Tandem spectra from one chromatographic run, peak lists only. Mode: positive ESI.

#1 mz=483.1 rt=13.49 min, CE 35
m/z	Intensität
335.0	1.00
442.0	0.08
336.0	0.07
441.0	0.03
274.1	0.03
273.0	0.02
466.2	0.02
443.1	0.02
440.0	0.01

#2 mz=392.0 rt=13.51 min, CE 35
m/z	Intensität
149.0	1.00
279.0	0.39
166.9	0.20
260.6	0.18
374.2	0.12
230.1	0.10
150.1	0.08
280.0	0.04
331.1	0.04
373.2	0.03
263.1	0.03
245.1	0.03
261.8	0.02
375.1	0.02
347.1	0.02
381.9	0.02
316.7	0.02
310.0	0.02
317.9	0.02
372.6	0.02
302.9	0.02
329.2	0.02

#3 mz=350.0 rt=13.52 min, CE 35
m/z	Intensität
289.0	1.00
305.8	0.75
287.8	0.26
287.2	0.19
259.9	0.19
305.2	0.09
262.9	0.04
291.0	0.04
306.9	0.04
333.0	0.04
226.9	0.04
256.1	0.03
274.9	0.03
215.9	0.03
303.1	0.03
277.2	0.02
332.3	0.02
260.9	0.02
308.9	0.02
315.0	0.01
247.1	0.01
331.1	0.01

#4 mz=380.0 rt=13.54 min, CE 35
m/z	Intensität
312.0	1.00
311.0	0.45
310.0	0.20
313.1	0.12
360.1	0.10
361.1	0.07
343.1	0.03
186.3	0.02
362.0	0.02
342.4	0.01
232.2	0.01

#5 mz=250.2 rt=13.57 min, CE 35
m/z	Intensität
173.0	1.00
115.0	0.31
174.0	0.12
117.1	0.10
230.9	0.07
175.0	0.07
101.0	0.06
116.0	0.03
133.0	0.02
191.1	0.01
118.1	0.01

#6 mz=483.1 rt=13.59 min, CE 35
m/z	Intensität
335.0	1.00
442.0	0.22
441.0	0.08
335.9	0.05
272.9	0.03
443.1	0.03
274.1	0.03
466.2	0.03
459.5	0.02
439.9	0.02
458.6	0.01

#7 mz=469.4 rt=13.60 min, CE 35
m/z	Intensität
321.0	1.00
235.2	0.84
350.9	0.49
335.0	0.45
395.2	0.32
451.0	0.31
452.1	0.26
323.1	0.21
425.2	0.20
427.8	0.17
322.1	0.16
413.1	0.16
409.1	0.15
453.1	0.15
371.4	0.15
449.0	0.13
373.1	0.13
407.0	0.12
422.9	0.12
396.4	0.12
426.5	0.11
307.1	0.11

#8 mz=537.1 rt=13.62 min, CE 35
m/z	Intensität
477.1	1.00
347.1	0.42
349.1	0.35
387.1	0.34
478.2	0.19
389.1	0.09
348.3	0.07
463.2	0.07
287.3	0.07
521.2	0.06
388.0	0.06
519.2	0.05
327.1	0.05
448.3	0.05
493.1	0.04
520.1	0.04
518.6	0.04
461.3	0.03
479.1	0.03
391.2	0.03
440.1	0.03
462.4	0.03

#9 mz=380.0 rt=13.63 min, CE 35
m/z	Intensität
311.9	1.00
310.9	0.40
309.9	0.15
313.0	0.13
360.0	0.04
249.1	0.02
361.0	0.02
362.1	0.01

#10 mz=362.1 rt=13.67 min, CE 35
m/z	Intensität
136.1	1.00
137.0	0.08
315.1	0.03
320.8	0.01
343.1	0.01
250.1	0.01
263.2	0.01
300.9	0.01

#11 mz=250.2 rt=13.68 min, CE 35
m/z	Intensität
173.0	1.00
115.0	0.29
174.0	0.12
117.1	0.11
175.0	0.08
230.9	0.06
101.0	0.05
116.0	0.02
133.1	0.02
231.8	0.01
159.0	0.01
191.0	0.01

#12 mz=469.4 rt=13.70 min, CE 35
m/z	Intensität
351.1	1.00
235.3	0.64
451.0	0.23
424.0	0.21
352.0	0.21
453.1	0.17
321.1	0.13
452.1	0.13
425.1	0.13
368.9	0.09
446.7	0.08
427.7	0.08
308.1	0.07
423.0	0.07
352.8	0.07
383.3	0.07
431.5	0.07
407.0	0.07
335.1	0.07
364.4	0.06
394.9	0.06
282.1	0.06

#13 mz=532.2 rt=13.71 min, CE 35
m/z	Intensität
364.8	1.00
306.9	0.79
496.4	0.32
174.9	0.17
324.8	0.17
322.9	0.16
255.1	0.14
460.7	0.14
364.1	0.11
287.0	0.09
382.6	0.08
433.1	0.07
514.2	0.07
513.1	0.07
314.9	0.07
211.1	0.06
415.1	0.05
305.0	0.05
346.9	0.05
229.0	0.05
414.1	0.05
413.0	0.05

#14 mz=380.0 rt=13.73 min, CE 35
m/z	Intensität
312.0	1.00
311.1	0.53
309.9	0.22
313.1	0.11
249.1	0.09
360.1	0.04
361.2	0.03
261.1	0.02
370.8	0.02
343.2	0.01

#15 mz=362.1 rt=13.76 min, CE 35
m/z	Intensität
136.0	1.00
137.1	0.07
315.1	0.06
345.0	0.06
321.0	0.04
344.0	0.03
241.2	0.02
343.0	0.02
245.1	0.02
263.1	0.02
317.0	0.01
273.2	0.01
250.2	0.01
205.0	0.01
325.2	0.01
231.0	0.01
316.0	0.01

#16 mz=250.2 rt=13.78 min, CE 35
m/z	Intensität
173.0	1.00
115.0	0.33
117.1	0.11
174.1	0.09
175.0	0.07
101.0	0.05
231.0	0.04
116.0	0.02
132.9	0.02
191.1	0.01

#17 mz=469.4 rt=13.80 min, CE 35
m/z	Intensität
351.0	1.00
235.2	0.45
352.1	0.24
353.1	0.16
452.0	0.16
451.1	0.15
453.1	0.12
321.2	0.09
424.0	0.08
449.0	0.07
338.1	0.06
429.1	0.06
335.0	0.06
339.1	0.06
380.8	0.05
369.6	0.05
410.0	0.05
333.3	0.05
291.2	0.05
319.0	0.05
323.2	0.04
428.1	0.04

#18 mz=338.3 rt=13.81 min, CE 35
m/z	Intensität
207.1	1.00
132.1	0.88
208.1	0.08
297.2	0.07
133.1	0.06
318.9	0.05
319.9	0.05
321.1	0.04
298.1	0.04
151.1	0.03
278.1	0.03
130.2	0.03
291.0	0.03
220.2	0.03
249.0	0.02
293.0	0.02
219.1	0.02
329.3	0.02
264.8	0.01
277.3	0.01
160.1	0.01
303.2	0.01

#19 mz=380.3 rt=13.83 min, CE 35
m/z	Intensität
312.0	1.00
249.1	0.69
311.0	0.48
313.0	0.13
310.0	0.12
250.1	0.04
362.1	0.04
361.2	0.04
173.1	0.03
370.8	0.01
132.2	0.01
290.2	0.01

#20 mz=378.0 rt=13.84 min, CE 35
m/z	Intensität
310.0	1.00
309.3	0.32
311.0	0.14
308.0	0.07
360.1	0.04
361.1	0.03
343.1	0.01
342.3	0.01

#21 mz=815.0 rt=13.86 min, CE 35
m/z	Intensität
438.0	1.00
440.0	0.97
439.2	0.25
441.9	0.19
534.0	0.17
343.9	0.16
346.0	0.15
532.0	0.15
441.0	0.13
455.6	0.10
457.6	0.09
242.0	0.08
804.3	0.06
617.1	0.06
619.2	0.06
342.0	0.04
345.2	0.04
348.0	0.03
244.1	0.03
535.9	0.03
737.7	0.03
456.7	0.03

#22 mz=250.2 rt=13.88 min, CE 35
m/z	Intensität
173.0	1.00
114.9	0.29
174.1	0.12
117.0	0.11
175.1	0.08
101.0	0.06
230.9	0.05
116.1	0.02
133.0	0.02
240.7	0.01
118.1	0.01
232.0	0.01

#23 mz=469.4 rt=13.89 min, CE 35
m/z	Intensität
235.2	1.00
351.1	0.61
374.0	0.52
451.0	0.43
451.9	0.37
338.1	0.36
425.0	0.24
427.8	0.24
403.3	0.22
453.1	0.22
424.0	0.18
426.2	0.18
423.0	0.18
369.3	0.15
352.2	0.15
321.1	0.15
429.0	0.15
402.5	0.14
371.1	0.14
373.1	0.14
375.1	0.13
309.1	0.13

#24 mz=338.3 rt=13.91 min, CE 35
m/z	Intensität
207.1	1.00
132.1	0.89
291.1	0.13
133.1	0.08
297.0	0.07
208.2	0.06
151.0	0.06
131.5	0.05
318.9	0.04
320.0	0.04
176.1	0.03
292.1	0.03
293.1	0.03
317.2	0.02
295.9	0.02
270.3	0.02
327.6	0.02
321.1	0.02
265.1	0.02
277.9	0.02
160.0	0.02
130.2	0.02

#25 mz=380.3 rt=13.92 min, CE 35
m/z	Intensität
312.0	1.00
249.1	0.75
311.0	0.45
313.0	0.12
310.0	0.12
250.1	0.04
173.2	0.04
132.0	0.02
361.0	0.02

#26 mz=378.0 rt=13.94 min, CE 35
m/z	Intensität
310.0	1.00
309.2	0.23
311.0	0.12
307.9	0.05
130.2	0.01

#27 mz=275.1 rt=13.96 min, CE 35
m/z	Intensität
257.1	1.00
233.0	0.33
265.2	0.28
229.2	0.24
266.9	0.21
258.2	0.16
230.5	0.16
256.3	0.14
185.2	0.13
253.6	0.13
235.1	0.11
247.2	0.10
217.4	0.10
228.4	0.09
234.0	0.08
163.1	0.08
231.1	0.08
190.8	0.06
175.3	0.06
221.5	0.06
125.2	0.06
216.3	0.06

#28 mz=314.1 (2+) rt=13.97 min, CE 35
m/z	Intensität
369.1	1.00
130.0	0.92
305.4	0.79
498.0	0.75
249.5	0.58
282.6	0.37
250.3	0.24
370.1	0.23
273.6	0.16
306.3	0.15
276.6	0.15
240.6	0.14
500.1	0.13
499.1	0.11
371.1	0.10
269.1	0.10
131.0	0.10
538.1	0.08
283.5	0.08
409.2	0.06
552.1	0.06
296.9	0.06

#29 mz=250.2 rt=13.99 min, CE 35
m/z	Intensität
173.0	1.00
114.9	0.34
117.0	0.15
174.1	0.11
175.1	0.08
230.9	0.07
100.9	0.07
115.9	0.03
133.0	0.02
191.2	0.01
232.1	0.01

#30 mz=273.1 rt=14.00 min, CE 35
m/z	Intensität
227.0	1.00
227.9	0.46
255.1	0.27
271.3	0.25
263.7	0.18
231.9	0.17
253.9	0.16
264.8	0.11
185.0	0.09
262.9	0.08
122.1	0.08
231.3	0.08
257.2	0.06
256.0	0.06
190.8	0.05
233.0	0.05
217.2	0.05
218.2	0.04
222.9	0.04
193.8	0.04
211.8	0.04
147.2	0.04

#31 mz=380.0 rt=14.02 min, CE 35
m/z	Intensität
312.0	1.00
311.0	0.44
310.0	0.18
312.9	0.12
249.1	0.12
361.2	0.01

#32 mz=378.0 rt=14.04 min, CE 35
m/z	Intensität
309.9	1.00
309.1	0.20
311.0	0.12
308.0	0.04

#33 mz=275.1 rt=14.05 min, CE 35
m/z	Intensität
257.0	1.00
229.0	0.32
258.0	0.32
253.2	0.28
233.0	0.28
265.5	0.22
185.0	0.16
125.2	0.16
173.2	0.15
256.1	0.14
215.2	0.14
228.1	0.13
232.2	0.12
227.2	0.11
96.0	0.11
187.0	0.10
230.2	0.10
235.0	0.09
113.8	0.09
254.0	0.08
259.1	0.08
220.1	0.07

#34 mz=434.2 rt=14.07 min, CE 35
m/z	Intensität
182.0	1.00
165.1	0.15
183.1	0.06
136.2	0.05
147.1	0.04
387.2	0.02
166.2	0.01
315.1	0.01

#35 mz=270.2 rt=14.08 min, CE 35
m/z	Intensität
252.9	1.00
254.0	0.03
227.2	0.02
226.2	0.02
251.1	0.02
205.2	0.01

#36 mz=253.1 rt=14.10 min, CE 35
m/z	Intensität
162.9	1.00
207.1	0.77
144.9	0.29
216.9	0.26
198.9	0.20
127.0	0.11
208.1	0.10
234.9	0.08
85.1	0.05
168.9	0.05
90.9	0.04
157.1	0.03
197.1	0.03
97.1	0.02
212.0	0.02
236.1	0.02
211.1	0.02
209.1	0.02
190.1	0.01
243.1	0.01
212.9	0.01

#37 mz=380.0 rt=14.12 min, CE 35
m/z	Intensität
312.0	1.00
311.0	0.44
310.0	0.21
313.0	0.13
249.2	0.01

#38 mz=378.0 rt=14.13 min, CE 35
m/z	Intensität
309.9	1.00
309.2	0.21
310.9	0.12
308.1	0.06

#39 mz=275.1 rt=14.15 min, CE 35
m/z	Intensität
229.1	1.00
185.1	0.85
257.1	0.71
233.1	0.37
234.9	0.36
239.9	0.31
230.7	0.29
264.9	0.26
265.7	0.21
203.2	0.19
216.6	0.18
256.2	0.18
258.0	0.17
95.9	0.17
214.2	0.16
184.3	0.16
127.0	0.15
144.9	0.11
267.1	0.10
211.0	0.10
254.2	0.10
114.0	0.09

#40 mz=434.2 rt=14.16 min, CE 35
m/z	Intensität
182.0	1.00
165.1	0.15
136.1	0.06
147.1	0.04
183.1	0.03
387.0	0.02

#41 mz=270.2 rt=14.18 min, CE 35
m/z	Intensität
252.9	1.00
253.9	0.04
225.3	0.03
226.0	0.02
227.2	0.02
216.9	0.02

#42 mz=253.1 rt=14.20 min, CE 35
m/z	Intensität
207.1	1.00
162.9	0.90
145.0	0.29
217.0	0.21
199.0	0.15
208.2	0.13
235.1	0.10
127.0	0.10
85.0	0.05
169.0	0.04
90.9	0.04
157.1	0.03
197.1	0.02
236.2	0.02
133.2	0.02
211.0	0.02
163.8	0.02
243.6	0.01
97.1	0.01
109.0	0.01
116.2	0.01
231.3	0.01

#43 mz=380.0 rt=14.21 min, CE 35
m/z	Intensität
311.9	1.00
310.9	0.44
309.9	0.21
313.0	0.13
231.2	0.01

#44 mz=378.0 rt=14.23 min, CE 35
m/z	Intensität
309.9	1.00
309.0	0.12
310.9	0.12
308.0	0.05

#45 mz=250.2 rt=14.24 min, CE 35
m/z	Intensität
173.0	1.00
115.0	0.32
174.1	0.12
117.1	0.11
175.0	0.08
231.0	0.07
101.1	0.04
116.2	0.03
133.0	0.02
232.0	0.01
191.0	0.01

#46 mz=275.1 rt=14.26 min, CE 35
m/z	Intensität
257.1	1.00
229.1	0.54
258.0	0.51
114.1	0.36
234.5	0.35
254.3	0.25
233.0	0.21
145.1	0.21
256.0	0.19
185.0	0.18
125.1	0.17
258.6	0.14
231.0	0.14
96.0	0.13
265.5	0.13
162.6	0.13
235.2	0.12
191.2	0.10
179.9	0.10
250.9	0.10
228.4	0.10
97.1	0.10

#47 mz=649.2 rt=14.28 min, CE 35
m/z	Intensität
458.7	1.00
516.8	0.61
325.1	0.53
307.0	0.51
285.1	0.46
365.0	0.43
327.0	0.40
457.0	0.29
631.1	0.24
343.0	0.19
474.9	0.17
364.3	0.14
561.8	0.12
498.8	0.12
322.7	0.11
613.2	0.11
630.3	0.09
255.1	0.09
326.3	0.09
446.5	0.08
496.0	0.08
553.8	0.08

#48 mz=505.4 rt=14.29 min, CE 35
m/z	Intensität
271.1	1.00
437.9	0.36
486.1	0.24
487.0	0.23
488.1	0.20
485.3	0.14
468.2	0.12
253.0	0.09
459.1	0.09
457.9	0.09
494.8	0.08
445.0	0.08
439.0	0.07
462.9	0.07
484.0	0.07
460.0	0.07
343.1	0.06
372.3	0.06
408.0	0.06
463.7	0.06
473.9	0.06
344.0	0.05

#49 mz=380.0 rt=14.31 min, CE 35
m/z	Intensität
311.9	1.00
311.0	0.42
309.9	0.18
313.0	0.14

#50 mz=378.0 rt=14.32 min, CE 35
m/z	Intensität
310.0	1.00
309.2	0.27
311.0	0.11
308.0	0.05
231.1	0.01

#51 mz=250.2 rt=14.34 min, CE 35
m/z	Intensität
173.0	1.00
115.0	0.30
117.0	0.11
174.1	0.11
175.1	0.06
230.9	0.06
101.0	0.04
133.0	0.02
116.0	0.02
209.1	0.02
135.1	0.01
231.9	0.01
176.0	0.01
159.0	0.01

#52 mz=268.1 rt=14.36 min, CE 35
m/z	Intensität
136.0	1.00
250.0	0.09
137.1	0.09
250.9	0.03
139.5	0.02
232.7	0.02
138.0	0.01
140.6	0.01
235.1	0.01

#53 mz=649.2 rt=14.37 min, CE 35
m/z	Intensität
458.8	1.00
516.6	0.72
364.9	0.62
457.0	0.62
326.7	0.60
325.0	0.57
284.8	0.49
307.0	0.43
631.1	0.36
498.7	0.29
343.0	0.22
322.9	0.19
630.3	0.15
628.4	0.13
441.0	0.11
309.1	0.11
475.0	0.10
314.6	0.10
496.5	0.09
446.5	0.09
255.0	0.08
603.0	0.07

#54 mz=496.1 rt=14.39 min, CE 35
m/z	Intensität
322.1	1.00
367.0	0.53
349.0	0.42
193.1	0.27
323.1	0.12
368.1	0.08
331.1	0.08
350.2	0.06
477.9	0.04
303.0	0.04
479.1	0.04
476.7	0.03
176.2	0.03
449.0	0.02
158.1	0.02
304.2	0.02
194.0	0.02
454.1	0.01
365.1	0.01
175.3	0.01
450.0	0.01

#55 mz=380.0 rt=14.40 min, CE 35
m/z	Intensität
312.0	1.00
311.0	0.47
310.0	0.17
313.0	0.13

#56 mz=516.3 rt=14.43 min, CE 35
m/z	Intensität
268.1	1.00

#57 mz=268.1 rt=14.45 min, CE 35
m/z	Intensität
136.1	1.00
137.1	0.08
139.7	0.02
138.6	0.02

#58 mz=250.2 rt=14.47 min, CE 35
m/z	Intensität
173.0	1.00
115.0	0.34
174.0	0.13
117.0	0.11
230.9	0.07
101.0	0.06
175.0	0.06
116.1	0.03
133.1	0.02
191.0	0.02
209.1	0.02
232.1	0.01
117.9	0.01

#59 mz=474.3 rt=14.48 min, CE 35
m/z	Intensität
268.1	1.00
136.2	0.02

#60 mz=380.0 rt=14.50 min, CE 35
m/z	Intensität
312.0	1.00
311.0	0.48
309.9	0.20
313.1	0.14
334.1	0.01

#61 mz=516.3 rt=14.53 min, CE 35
m/z	Intensität
268.1	1.00
496.9	0.03
498.1	0.01
401.3	0.01
474.0	0.01
268.7	0.01
475.1	0.01
475.9	0.01

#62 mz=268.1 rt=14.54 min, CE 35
m/z	Intensität
136.1	1.00
137.1	0.06
140.0	0.02
250.1	0.01

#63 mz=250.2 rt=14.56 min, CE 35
m/z	Intensität
173.0	1.00
115.0	0.29
117.2	0.12
174.0	0.11
175.0	0.07
101.1	0.06
230.9	0.04
209.0	0.02
116.1	0.02
133.0	0.02
191.1	0.01
233.1	0.01

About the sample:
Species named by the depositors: Lotus japonicus
Mass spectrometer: LTQ-FT (Thermo Fisher Scientific)
Sample: organism: Lotus japonicus; tissue: leaf; ecotype: B-129
Study: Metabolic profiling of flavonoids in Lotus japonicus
